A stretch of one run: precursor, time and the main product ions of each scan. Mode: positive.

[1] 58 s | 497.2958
497.2955 100
361.2020 26
343.1902 11
495.2795 5
362.2050 5
344.1932 2
359.1859 1
363.2080 1

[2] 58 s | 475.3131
168.0808 100
185.1091 63
136.0511 54
339.2188 52
321.2072 28
153.0795 14
169.0845 12
109.0735 10
340.2223 10
127.0862 7
186.1123 7
322.2101 6
137.0548 5
125.0703 4
337.2035 4
307.1907 3
108.0527 2

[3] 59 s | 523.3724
523.3717 100
396.2681 35
491.3448 11
113.0323 10
397.2715 9
459.3172 7
492.3482 4
460.3216 2
364.2407 2
252.1817 2
409.2995 2
379.2878 2
332.2138 2
398.2742 1
126.0661 1
146.0940 1
493.3498 1

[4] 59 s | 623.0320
623.0313 100
540.0045 83
477.9857 33
558.0148 28
393.9637 19
475.9903 17
455.9825 17
413.9716 12
415.9666 11
331.9443 9
541.0060 9
351.9534 6
289.9313 5
457.9791 5
478.9848 4

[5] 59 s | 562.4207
339.2177 100
321.2070 52
168.0807 42
185.1093 29
340.2211 22
136.0510 20
322.2073 8
337.2016 6
377.1631 6
393.1398 6
105.0419 6
323.2169 5
375.1290 4
169.0843 4
109.0734 4
153.0777 4
497.2930 4
278.1247 4
339.1740 4
88.0813 4
181.0804 3
260.1138 3
559.2689 3
560.2261 3
559.3119 3
306.1199 3
317.1301 3
319.1885 3

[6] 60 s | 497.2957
497.2952 100
361.2016 23
343.1903 14
495.2789 8
344.1941 7
362.2045 5
359.1858 2
345.2005 2
363.2085 1
494.2697 1
341.1737 1
105.0409 1

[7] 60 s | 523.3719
523.3719 100
396.2683 34
491.3449 11
397.2724 9
459.3174 9
113.0322 8
492.3481 4
252.1823 3
460.3208 3
379.2880 2
332.2143 2
364.2407 1
126.0663 1
398.2751 1
415.3249 1
146.0939 1
409.2996 1
100.0829 1
234.1690 1
114.0366 1
284.2107 1
175.1267 1

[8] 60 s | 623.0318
623.0319 100
540.0042 79
477.9856 28
558.0153 26
475.9904 16
393.9642 15
455.9825 14
413.9702 11
415.9669 9
331.9436 9
541.0071 8
351.9520 5
289.9317 4
457.9792 4
353.9479 4
269.9239 4

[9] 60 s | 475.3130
168.0806 100
185.1089 62
136.0514 45
339.2202 38
321.2066 20
169.0850 18
322.2102 13
186.1119 12
153.0797 12
109.0730 12
340.2232 10
247.0979 9
137.0547 6
127.0861 6
323.2175 4
350.2624 4
100.0829 3
166.0643 3
125.0689 3
337.2032 3
105.0414 3
214.0361 2
319.1915 2
151.0521 2
196.0247 2
307.1911 2
154.0813 2
473.2914 2

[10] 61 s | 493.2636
343.1903 100
344.1937 20
341.1749 10
493.2634 9
361.2012 5
345.1982 2
168.0817 2

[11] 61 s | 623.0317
623.0316 100
540.0046 93
477.9862 35
558.0156 30
475.9896 22
393.9639 21
455.9833 17
413.9712 14
415.9665 13
331.9443 11
541.0068 9
289.9309 8
351.9517 7
457.9782 6
373.9564 4
478.9825 4
395.9590 4
353.9480 4
333.9405 4
125.9662 4
329.9490 4
291.9270 4

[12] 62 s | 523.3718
523.3719 100
396.2682 36
491.3448 13
459.3170 9
113.0323 9
397.2710 9
252.1814 4
492.3459 3
460.3216 3
379.2877 2
364.2413 2
332.2134 2
126.0653 2
100.0829 2
409.3007 1
398.2730 1
146.0928 1
234.1707 1
415.3255 1
203.1260 1
365.2413 1
493.3527 1
253.1870 1

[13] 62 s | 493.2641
343.1903 100
344.1935 19
493.2637 9
341.1739 8
345.1985 3

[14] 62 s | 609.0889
196.0242 100
214.0362 60
171.9857 17
178.0118 11
197.0271 9
215.0393 7
159.9848 4
150.0144 4
107.0573 4
198.0215 4
207.0164 3
153.9733 3
143.0388 3
171.0360 2
209.0130 2

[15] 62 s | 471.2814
168.0811 100
185.1092 50
136.0514 47
321.2072 37
151.0528 12
169.0838 11
153.0799 10
322.2099 8
319.1913 5
186.1106 5
137.0556 4
135.0556 3
109.0731 3
361.2000 3
339.2195 2
108.0529 2
471.2807 2
95.0563 2
289.1807 2
105.0406 2
225.0737 2
125.0715 2

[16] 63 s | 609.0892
196.0241 100
214.0362 59
171.9858 19
178.0118 13
197.0274 10
215.0391 6
159.9843 5
150.0140 4
107.0571 4
153.9735 4
198.0208 3
143.0385 3
207.0161 3
216.0338 2
171.0365 2
141.9724 2

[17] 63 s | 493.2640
343.1902 100
344.1936 20
493.2635 14
341.1742 8
345.2005 3

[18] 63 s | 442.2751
146.0942 100
100.0828 54
209.1362 52
163.1264 33
191.1234 17
354.2545 16
173.1122 14
107.0571 13
168.0803 13
400.2623 12
147.0954 11
219.1216 11
442.2743 11
255.1435 7
131.0603 6
401.2661 6
95.0556 6
105.0410 5
210.1390 5
109.0730 5
136.0515 5
121.0742 4
201.1088 4
127.0861 4
111.0533 4
91.0234 4
101.0859 4
135.0918 4

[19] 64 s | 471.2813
168.0809 100
185.1094 50
136.0514 47
321.2065 32
151.0531 14
169.0839 12
153.0795 12
322.2110 9
186.1123 6
471.2754 3
225.0740 3
319.1903 3
137.0554 2
323.2195 2
339.2159 2
361.2010 2
289.1790 2
335.1857 2
95.0560 2
108.0538 2
135.0579 2
105.0420 2

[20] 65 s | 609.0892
196.0242 100
214.0363 62
171.9858 19
178.0122 14
197.0271 9
215.0390 7
159.9842 4
150.0143 4
107.0577 4
153.9729 3
207.0159 3
198.0213 3
143.0385 3
216.0338 3
171.0361 2
141.9722 2

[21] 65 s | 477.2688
477.2686 100
343.1902 10
168.0806 7
475.2519 3
185.1086 2
136.0512 2
344.1929 2
327.1589 2
323.2223 1
125.0708 1
339.2178 1
437.2349 1
341.1761 1
342.1797 1
474.2967 1

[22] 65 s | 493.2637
343.1906 100
493.2643 63
344.1929 19
357.1704 14
168.0810 13
345.2035 6
341.1758 5
185.1098 4
105.0412 4
361.2025 3
358.1750 3
369.1671 3
136.0512 2
337.2050 2
323.2246 2
355.2113 2
491.3228 2

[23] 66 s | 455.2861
168.0807 100
136.0511 24
185.1088 22
321.2074 20
79.0219 15
169.0839 10
95.0196 7
135.0558 7
91.0237 7
153.0794 6
105.0413 4
186.1122 4
107.0572 4
322.2103 3
137.0558 3

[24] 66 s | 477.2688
477.2684 100
343.1904 12
475.2522 3
168.0811 3
344.1928 2
327.1576 2
136.0511 1
185.1098 1
323.2220 1
341.1744 1
437.2369 1
328.1611 1

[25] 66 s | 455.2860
168.0809 100
136.0512 28
185.1090 23
321.2070 19
79.0220 15
169.0837 11
95.0191 7
91.0238 7
135.0561 7
153.0803 5
105.0417 5
322.2115 5
107.0575 5
186.1126 3
137.0558 3

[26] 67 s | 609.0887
196.0243 100
214.0363 61
171.9853 16
178.0124 13
197.0265 8
114.1004 8
215.0396 6
159.9842 5
150.0143 4
107.0572 4
153.9729 4
198.0208 3
143.0390 2
216.0351 2
207.0161 2
209.0152 2

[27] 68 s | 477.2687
477.2685 100
343.1902 12
168.0809 3
475.2532 3
344.1933 3
327.1577 2
185.1089 2
136.0517 2
321.1565 1
353.1855 1
323.2231 1
341.1745 1
321.2076 1
437.2370 1
328.1614 1
448.2592 1
342.1805 1
169.0831 1

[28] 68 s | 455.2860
168.0808 100
136.0511 25
185.1091 23
321.2071 19
79.0221 13
169.0839 10
91.0239 9
135.0562 8
95.0193 7
153.0794 6
105.0414 4
107.0570 4
322.2094 4
137.0565 3
186.1120 2

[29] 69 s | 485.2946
485.2944 100
345.2063 48
346.2093 11
344.1922 6
483.2858 6
105.0409 3
343.1880 3
483.2413 2
347.2085 2
200.1121 2
168.0803 1
117.0430 1
135.0563 1
482.2524 1
146.0963 1
482.2866 1
209.0974 1
109.0738 1
185.1102 1
121.0370 1

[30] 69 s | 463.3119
168.0807 100
185.1090 68
323.2232 57
136.0515 55
324.2267 15
153.0807 13
169.0829 10
186.1137 6
137.0546 4
105.0419 4
325.2013 4
461.2698 3
343.1902 3
309.2058 3
139.0872 3
154.0820 3
93.0397 3
244.0958 2
121.0398 2
291.1933 2
376.2398 2
100.0847 2
249.1327 2

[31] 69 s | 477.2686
477.2688 100
343.1903 11
475.2532 3
168.0803 3
344.1925 2
185.1092 2
136.0508 2
321.1565 2
327.1591 2
323.2222 2
353.1852 1
341.1761 1
448.2636 1
321.2064 1
342.1813 1

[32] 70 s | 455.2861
168.0809 100
136.0512 28
185.1090 23
321.2065 20
79.0219 15
169.0842 11
95.0195 8
91.0237 7
135.0557 7
153.0800 6
105.0415 5
107.0572 4
322.2097 4
186.1129 3
137.0566 3

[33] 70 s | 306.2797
306.2796 100
224.1962 13
125.0816 10
142.1100 5
225.1992 2
83.0541 2
100.0831 2
207.1675 1
179.9747 1
207.9711 1
126.0847 1

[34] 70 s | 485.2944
485.2953 100
345.2066 36
347.1836 8
346.2081 8
331.1898 6
483.2784 4
343.1892 3
344.1945 2
135.0545 2
348.1898 2
105.0414 1
200.1140 1
146.0952 1
332.1974 1
168.0808 1
483.2375 1
100.0827 1
109.0341 1

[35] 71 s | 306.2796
306.2796 100
224.1958 15
125.0815 11
142.1101 7
100.0828 2
83.0536 2
225.1994 2
207.1672 1
126.0849 1
179.9737 1
143.1130 1

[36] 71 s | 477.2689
477.2689 100
343.1906 13
321.1579 6
168.0806 6
353.1857 5
475.2525 5
185.1098 4
136.0507 4
448.2608 2
344.1919 2
345.2067 2
323.2219 2
327.1584 2
321.2081 2
341.1733 1
360.2430 1
169.0832 1
324.2253 1
105.0408 1
322.1589 1
339.2184 1
153.0793 1
342.1836 1
109.0742 1
437.2299 1

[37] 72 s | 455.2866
168.0806 100
136.0510 30
185.1089 27
321.2068 20
79.0219 16
169.0839 14
95.0191 10
91.0237 8
107.0575 7
135.0569 6
153.0794 6
105.0422 6
137.0566 5
100.0833 4
196.1137 3
322.2083 3
453.2587 3
179.0862 2
323.2183 2

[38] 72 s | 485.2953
485.2949 100
345.2059 20
347.1853 11
346.2069 8
331.1908 5
483.2825 3
348.1882 2
105.0401 2
344.1960 2
343.1862 2
361.2013 2
483.2389 2
332.1927 2
121.0388 1
168.0806 1
199.1272 1
107.0581 1
200.1127 1
91.0230 1
256.1755 1
482.2058 1
105.0042 1
482.2898 1
193.0867 1
100.0820 1
167.0668 1
355.1880 1
186.1069 1

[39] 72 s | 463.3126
343.1901 100
168.0805 91
185.1088 56
136.0509 54
329.1751 43
325.2020 23
323.2231 22
309.2047 17
169.0847 15
344.1934 15
153.0791 14
105.0414 7
330.1754 7
186.1128 7
324.2244 7
137.0563 7
339.2207 6
461.2835 6
327.1548 5
198.0138 4
321.2050 4
326.2032 4
460.2480 4
307.1898 3
310.2097 3
345.1983 3
291.1947 3
100.0834 3

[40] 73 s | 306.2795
306.2796 100
224.1961 15
125.0815 11
142.1104 7
83.0540 2
100.0828 2
225.1989 2
207.1678 1
126.0845 1
168.0804 1
179.9743 1
136.0509 1

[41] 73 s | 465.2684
465.2681 100
343.1905 20
329.1738 10
168.0809 4
344.1933 4
136.0509 3
185.1094 3
330.1756 2
325.2025 1
463.2566 1
309.2056 1
153.0797 1
345.1964 1
169.0837 1

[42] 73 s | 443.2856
168.0808 100
136.0512 54
185.1090 51
321.2071 26
307.1906 24
153.0796 12
169.0842 11
186.1122 6
322.2097 5
137.0548 5
308.1941 5
289.1784 2
95.0558 2
275.1619 2

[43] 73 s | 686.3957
278.1264 100
164.0858 66
405.2324 51
250.1292 45
532.3363 16
279.1288 15
406.2346 12
260.1138 9
276.1119 9
251.1318 7
165.0890 7
224.1488 6
533.3386 5
150.0680 4
232.1181 3
684.4377 3
264.1097 2
280.1339 2
288.1474 2
407.2413 2

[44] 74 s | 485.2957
485.2953 100
361.2022 17
347.1870 12
331.1896 5
346.2103 5
345.2058 5
483.2802 4
362.2062 3
168.0798 3
105.0415 3
483.2441 2
199.1271 2
332.1938 2
343.1953 2
348.1902 2
353.2299 1
136.0526 1
169.0811 1
121.0389 1
363.2073 1
359.1895 1
146.0945 1
483.1996 1
117.0446 1
186.1134 1
124.0572 1
482.2824 1
313.1073 1

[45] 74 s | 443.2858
168.0810 100
136.0512 56
185.1091 47
307.1905 22
321.2068 19
153.0797 13
169.0843 11
137.0547 6
186.1118 5
308.1934 5
322.2108 5
289.1794 2
108.0530 2

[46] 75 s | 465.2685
465.2681 100
343.1901 17
329.1739 12
344.1943 4
330.1764 3
168.0807 2
136.0512 2
185.1079 2
463.2541 1
339.2188 1
325.2024 1

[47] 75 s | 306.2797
306.2793 100
224.1960 14
125.0815 10
142.1100 6
136.0512 3
168.0813 3
100.0828 2
83.0541 2
225.1992 2
207.1673 1
126.0844 1

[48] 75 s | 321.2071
168.0810 100
136.0512 76
185.1089 18
105.0414 16
273.2096 13
255.1960 11
137.0553 10
147.0946 9
169.0835 8
95.0549 8
153.0802 8
109.0741 7
108.0521 7
199.1316 7
133.0763 6
163.0165 5
93.0395 5
149.1105 5
241.0719 5
173.1114 4
119.0586 4
240.1586 4
131.0589 4
143.0602 4
135.0546 4
159.0958 4
67.0196 4
105.0048 3

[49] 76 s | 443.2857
168.0809 100
136.0513 57
185.1091 46
307.1911 22
321.2074 19
153.0797 12
169.0842 11
137.0548 6
186.1122 5
322.2103 4
308.1939 4
108.0527 2
95.0558 2
289.1797 2

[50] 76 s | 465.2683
465.2682 100
343.1906 18
329.1742 12
344.1935 4
330.1771 2
168.0814 2
185.1087 1
463.2513 1
339.2181 1
136.0514 1

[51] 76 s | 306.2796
306.2795 100
224.1960 14
125.0814 9
142.1104 6
136.0511 4
168.0813 4
225.1991 2
100.0831 2
83.0541 2
207.1686 1
126.0842 1
169.0844 1

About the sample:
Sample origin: Moorena bouillonii
Instrument: impact HD
Study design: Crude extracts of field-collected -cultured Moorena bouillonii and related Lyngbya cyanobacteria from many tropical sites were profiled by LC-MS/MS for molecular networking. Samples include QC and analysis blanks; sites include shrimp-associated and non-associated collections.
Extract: dichloromethane-methanol (2:1)
Setting: Guam
Shrimp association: shrimp
Material: cyanobacterial biomass
Latitude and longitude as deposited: 13.60 N, 144.84 E
Title: Moorena bouillonii extracts
